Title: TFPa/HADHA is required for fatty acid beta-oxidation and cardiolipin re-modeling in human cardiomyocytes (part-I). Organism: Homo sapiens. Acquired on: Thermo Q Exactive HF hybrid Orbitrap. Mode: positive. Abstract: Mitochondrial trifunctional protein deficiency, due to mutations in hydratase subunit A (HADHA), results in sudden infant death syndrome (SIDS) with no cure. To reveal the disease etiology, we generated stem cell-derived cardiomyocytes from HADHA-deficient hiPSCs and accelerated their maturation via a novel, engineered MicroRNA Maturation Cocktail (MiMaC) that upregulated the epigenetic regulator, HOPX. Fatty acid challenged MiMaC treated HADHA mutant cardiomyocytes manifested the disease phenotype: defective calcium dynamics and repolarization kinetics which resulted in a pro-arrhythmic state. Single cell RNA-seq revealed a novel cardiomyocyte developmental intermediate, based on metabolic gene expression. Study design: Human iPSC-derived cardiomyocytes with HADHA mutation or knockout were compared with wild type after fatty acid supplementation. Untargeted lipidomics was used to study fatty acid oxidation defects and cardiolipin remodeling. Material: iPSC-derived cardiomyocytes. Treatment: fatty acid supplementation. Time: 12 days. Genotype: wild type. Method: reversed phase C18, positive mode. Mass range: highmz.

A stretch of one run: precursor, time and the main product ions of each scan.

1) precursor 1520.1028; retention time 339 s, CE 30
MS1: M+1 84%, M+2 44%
peak_mz,abundance (%)
71.4422,4
74.8290,4
81.0698,10
90.3155,5
91.0542,5
93.0700,6
95.0854,16
97.0655,5
109.1011,6
113.3854,5
119.0854,7
121.1011,6
126.6387,4
138.4522,4
144.6288,4
184.0731,41
241.7380,5
245.4788,5
275.5711,5
281.4306,5
304.2118,28
341.3052,27
363.2889,38
389.3038,4
390.2770,17
406.4694,4
611.5363,7
627.5333,100

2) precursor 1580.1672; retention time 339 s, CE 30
peak_mz,abundance (%)
86.0966,9
124.9999,6
167.9798,2
184.0735,100
185.0779,7
207.9983,3
304.2047,13
650.5064,2
714.1182,3
812.5022,21
813.5024,19

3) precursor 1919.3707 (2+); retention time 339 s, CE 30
peak_mz,abundance (%)
86.0965,6
120.9663,20
164.0086,44
184.0735,100
304.1920,10
304.2322,8
341.3059,20
463.2208,5
603.5315,22
625.5163,7
627.5353,62
628.5377,10
649.5148,40
650.5181,16
707.4971,5
711.2043,5
744.5834,9
745.5847,5
747.4837,8
766.5376,24
767.5400,7
768.5510,15
788.5166,7
790.5371,84
791.5336,25
799.9036,5
812.5137,23
813.5250,19

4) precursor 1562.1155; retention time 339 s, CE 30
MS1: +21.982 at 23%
peak_mz,abundance (%)
71.0855,9
72.6138,3
79.0540,7
81.0700,16
83.0855,8
85.1012,4
86.0963,3
91.0546,12
93.0698,6
95.0855,17
97.1013,3
105.0698,8
109.1008,8
119.0854,9
120.9659,3
121.1012,3
131.0854,7
133.1010,3
146.9820,3
164.0084,3
184.0735,48
203.1789,3
304.2030,11
341.3045,24
367.3164,7
627.5342,71
653.5510,100
794.5881,4

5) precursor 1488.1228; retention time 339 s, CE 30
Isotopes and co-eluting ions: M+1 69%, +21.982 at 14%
peak_mz,abundance (%)
86.0965,8
124.9997,5
184.0734,100
603.5348,16
720.5896,7
744.5900,18

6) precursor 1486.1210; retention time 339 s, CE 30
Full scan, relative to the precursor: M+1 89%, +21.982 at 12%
peak_mz,abundance (%)
86.0965,10
95.0856,2
124.9998,5
184.0735,100
304.1904,2
304.2238,4
341.3054,6
577.5213,15
627.5365,16
718.5760,25
742.5654,7

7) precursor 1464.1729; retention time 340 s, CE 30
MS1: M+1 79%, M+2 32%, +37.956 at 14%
peak_mz,abundance (%)
86.0964,9
125.0001,5
184.0734,100
185.0764,2
720.5905,17
744.5897,7
1464.1777,7

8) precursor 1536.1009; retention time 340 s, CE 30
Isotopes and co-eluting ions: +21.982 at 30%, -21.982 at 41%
peak_mz,abundance (%)
71.0856,5
79.0541,4
81.0699,7
83.0855,4
85.1011,5
91.0542,6
93.0698,4
95.0856,8
97.1011,3
105.0699,5
109.1014,4
119.0855,5
146.9818,3
164.0083,4
184.0733,6
203.1791,5
304.1914,2
304.2303,2
341.3052,33
627.5347,100
766.5522,3
767.5598,4
768.5588,6

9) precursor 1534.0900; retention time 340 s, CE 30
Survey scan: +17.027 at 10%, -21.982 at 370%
peak_mz,abundance (%)
81.0700,10
83.0858,4
86.0964,20
95.0855,9
97.1014,3
109.1010,4
120.9661,24
121.1016,3
123.1167,3
125.0000,4
135.1161,3
146.9818,34
164.0087,29
184.0733,100
185.0773,13
279.2686,5
304.2265,8
561.5236,3
583.5062,3
603.5354,34
625.5169,13
627.5404,4
649.5191,27
707.5000,30
744.5736,3
747.4840,9
766.5609,87
790.5372,51

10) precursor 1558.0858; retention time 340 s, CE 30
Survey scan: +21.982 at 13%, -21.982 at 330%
peak_mz,abundance (%)
86.0965,13
95.0853,3
120.9660,8
125.0003,4
164.0083,7
184.0734,100
185.0771,10
341.3053,4
627.5352,13
649.5167,14
745.5948,3
747.4903,4
790.5349,21
813.6187,3

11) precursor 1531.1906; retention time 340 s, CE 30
peak_mz,abundance (%)
86.0964,10
125.0002,5
184.0734,100
185.0769,6
304.2054,4
744.5896,5
745.5919,4
786.6000,5
787.6033,6
1531.1852,7

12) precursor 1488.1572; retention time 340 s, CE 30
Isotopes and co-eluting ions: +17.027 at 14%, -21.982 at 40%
peak_mz,abundance (%)
86.0965,10
124.9999,5
184.0734,100
603.5347,9
720.5917,5
744.5901,22
